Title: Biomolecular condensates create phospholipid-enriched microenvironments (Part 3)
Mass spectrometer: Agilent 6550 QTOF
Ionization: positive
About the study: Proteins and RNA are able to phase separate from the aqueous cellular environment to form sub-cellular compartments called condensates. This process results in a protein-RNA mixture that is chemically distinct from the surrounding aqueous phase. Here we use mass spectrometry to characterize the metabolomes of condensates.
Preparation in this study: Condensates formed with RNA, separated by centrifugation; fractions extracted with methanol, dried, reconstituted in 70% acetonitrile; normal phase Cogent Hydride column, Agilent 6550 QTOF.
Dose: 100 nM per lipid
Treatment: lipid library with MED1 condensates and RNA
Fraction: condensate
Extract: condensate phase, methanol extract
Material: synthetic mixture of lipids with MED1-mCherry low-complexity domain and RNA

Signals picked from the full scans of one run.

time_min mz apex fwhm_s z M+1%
25.75 638.099 6.7e3 10 - -
25.75 348.179 6.7e3 6 - -
25.75 193.153 6.7e3 9 - -
25.77 163.040 3.4e4 32 - -
25.77 159.104 8.8e3 11 - -
25.77 317.057 8.1e3 45 - -
25.78 289.245 1.5e4 11 - -
25.78 271.206 1.1e4 13 - -
25.78 173.081 9.8e3 6 - -
25.78 229.154 7.1e3 8 - -
25.78 335.148 7.0e3 16 - -
25.80 60.062 1.2e4 21 - -
25.80 122.097 1.1e4 21 - -
25.80 247.170 1.0e4 32 - -
25.80 243.170 9.5e3 10 - -
25.80 297.280 7.8e3 9 - -
25.82 299.163 3.6e4 32 - -
25.82 162.100 3.6e4 32 - -
25.82 199.097 9.6e3 19 - -
25.82 330.228 8.7e3 6 - -
25.82 233.117 7.7e3 7 - -
25.82 256.264 7.4e3 6 - -
25.82 113.060 7.3e3 21 - -
25.82 201.149 7.1e3 14 - -
25.82 101.061 6.9e3 10 - -
25.83 163.076 2.6e4 32 - -
25.83 344.116 2.5e4 32 - -
25.83 255.233 2.4e4 32 - -
25.83 213.186 2.4e4 32 - -
25.83 171.139 2.1e4 32 - -
25.83 284.207 2.0e4 32 - -
25.83 283.267 1.4e4 32 - -
25.83 228.233 1.1e4 32 - -
25.83 297.224 9.9e3 30 - -
25.83 344.210 8.4e3 5 - -
25.83 187.134 8.2e3 14 - -
25.83 317.084 7.2e3 14 - -
25.83 263.165 6.5e3 6 - -
25.85 138.092 2.9e4 32 - -
25.85 241.217 2.6e4 32 - -
25.85 287.237 1.6e4 32 - -
25.85 123.081 1.3e4 32 - -
25.85 121.052 1.1e4 28 - -
25.85 111.081 1.1e4 32 - -
25.85 278.265 1.0e4 10 - -
25.85 197.119 9.4e3 32 - -
25.85 303.270 9.1e3 29 - -
25.86 249.222 4.1e4 32 1 22
25.86 265.254 3.5e4 32 1 23
25.86 261.242 1.8e4 32 - -
25.86 279.269 1.6e4 32 - -
25.86 242.176 1.5e4 32 - -
25.86 191.143 9.7e3 24 - -
25.86 166.095 8.9e3 21 - -
25.86 99.081 7.9e3 16 - -
25.88 179.071 1.8e4 37 - -
25.88 289.249 1.6e4 26 - -
25.88 291.231 1.4e4 11 - -
25.88 268.229 1.3e4 32 - -
25.88 170.090 1.1e4 30 - -
25.88 119.088 1.0e4 18 - -
25.88 231.175 9.5e3 30 - -
25.88 270.144 9.1e3 21 - -
25.88 322.296 8.1e3 15 - -
25.90 292.199 1.4e4 32 - -
25.90 217.159 1.0e4 30 - -
25.90 274.204 9.7e3 18 - -
25.90 105.034 9.3e3 28 - -
25.93 346.011 5.1e4 32 1 16
25.93 195.139 1.8e4 32 - -
25.93 223.124 1.6e4 21 - -
25.93 185.154 1.4e4 32 - -
25.93 256.192 1.4e4 32 - -
25.93 249.148 1.2e4 32 - -
25.93 185.118 1.0e4 11 - -
25.93 207.102 8.5e3 14 - -
25.93 292.276 8.3e3 16 - -
25.93 139.112 7.2e3 8 - -
25.95 327.208 3.3e4 32 - -
25.95 107.050 3.3e4 32 - -
25.95 214.091 1.9e4 37 - -
25.95 253.178 1.4e4 32 - -
25.95 211.133 1.3e4 32 - -
25.95 201.089 1.3e4 32 - -
25.95 229.089 1.2e4 32 - -
25.95 181.087 9.2e3 21 - -
25.96 238.226 4.6e4 32 - -
25.96 249.186 4.1e4 32 - -
25.96 323.135 3.3e4 32 - -
25.96 227.202 2.7e4 32 - -
25.96 205.087 2.4e4 32 - -
25.96 197.082 2.2e4 32 - -
25.96 259.199 1.9e4 28 - -
25.96 171.103 1.8e4 32 - -
25.96 245.190 1.5e4 37 - -
25.96 275.238 1.3e4 32 - -
25.96 163.112 1.3e4 32 - -
25.96 279.230 1.2e4 32 - -
25.96 229.180 1.0e4 32 - -
25.98 296.218 3.9e4 32 - -
